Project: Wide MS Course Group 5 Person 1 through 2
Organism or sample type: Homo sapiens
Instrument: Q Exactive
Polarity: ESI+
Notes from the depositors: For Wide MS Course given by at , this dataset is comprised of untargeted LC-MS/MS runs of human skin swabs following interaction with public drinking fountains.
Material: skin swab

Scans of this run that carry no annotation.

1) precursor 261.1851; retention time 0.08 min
83.929 = 3; 116.054 = 5; 116.843 = 3; 123.083 = 4; 149.025 = 45; 150.029 = 6; 155.975 = 4; 205.125 = 13; 261.185 = 100

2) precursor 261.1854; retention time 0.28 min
149.023 = 48; 150.028 = 4; 243.175 = 4; 261.185 = 100

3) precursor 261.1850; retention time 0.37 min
116.054 = 6; 149.023 = 50; 150.028 = 4; 186.817 = 3; 205.125 = 13; 261.185 = 100

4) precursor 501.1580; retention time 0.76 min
84.082 = 1; 86.097 = 3; 120.082 = 1; 137.061 = 2; 140.070 = 4; 156.044 = 1; 166.088 = 1; 206.057 = 3; 207.065 = 2; 251.103 = 1; 317.084 = 21; 369.121 = 3; 490.839 = 1; 501.158 = 100

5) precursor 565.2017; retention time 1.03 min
144.081 = 3; 146.060 = 17; 159.092 = 4; 188.071 = 100; 189.074 = 15; 205.097 = 31; 206.101 = 4; 261.135 = 3

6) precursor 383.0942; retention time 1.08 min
85.029 = 1; 110.072 = 3; 120.082 = 3; 136.077 = 2; 140.068 = 16; 185.042 = 21; 186.048 = 1; 220.071 = 1; 221.042 = 13; 221.081 = 2; 222.048 = 2; 252.076 = 1; 270.110 = 3; 383.093 = 100

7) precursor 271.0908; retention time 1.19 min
99.045 = 7; 109.066 = 7; 110.072 = 10; 114.092 = 31; 116.072 = 7; 139.048 = 9; 139.087 = 35; 155.033 = 7; 156.079 = 10; 183.076 = 33; 227.176 = 15; 229.082 = 100; 230.085 = 13; 271.094 = 18

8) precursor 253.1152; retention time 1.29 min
95.050 = 5; 97.066 = 3; 99.046 = 3; 109.065 = 4; 110.072 = 5; 120.082 = 4; 121.040 = 6; 136.077 = 3; 156.079 = 3; 166.088 = 4; 193.059 = 3; 193.084 = 100; 194.087 = 13; 235.108 = 20

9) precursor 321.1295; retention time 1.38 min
84.082 = 7; 86.061 = 16; 86.098 = 6; 87.046 = 17; 89.061 = 6; 95.050 = 6; 120.081 = 27; 139.041 = 13; 161.023 = 6; 185.043 = 10; 223.134 = 6; 280.176 = 48; 303.142 = 100; 304.150 = 18

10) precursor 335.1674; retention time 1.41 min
84.046 = 1; 84.082 = 5; 85.030 = 1; 86.098 = 4; 95.050 = 2; 99.045 = 4; 110.073 = 5; 127.040 = 1; 129.104 = 5; 139.051 = 1; 143.120 = 1; 251.091 = 1; 319.133 = 2; 335.167 = 100

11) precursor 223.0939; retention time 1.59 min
95.051 = 2; 99.046 = 3; 107.087 = 2; 109.067 = 2; 111.081 = 2; 119.087 = 2; 121.067 = 2; 123.082 = 2; 149.098 = 3; 165.094 = 2; 205.087 = 2; 207.101 = 2; 207.141 = 2; 223.098 = 100

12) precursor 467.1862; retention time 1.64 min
86.098 = 4; 120.082 = 4; 123.046 = 3; 136.075 = 5; 139.041 = 4; 141.067 = 3; 159.078 = 3; 166.086 = 5; 185.083 = 2; 187.075 = 3; 267.125 = 4; 281.118 = 4; 302.103 = 3; 467.189 = 100
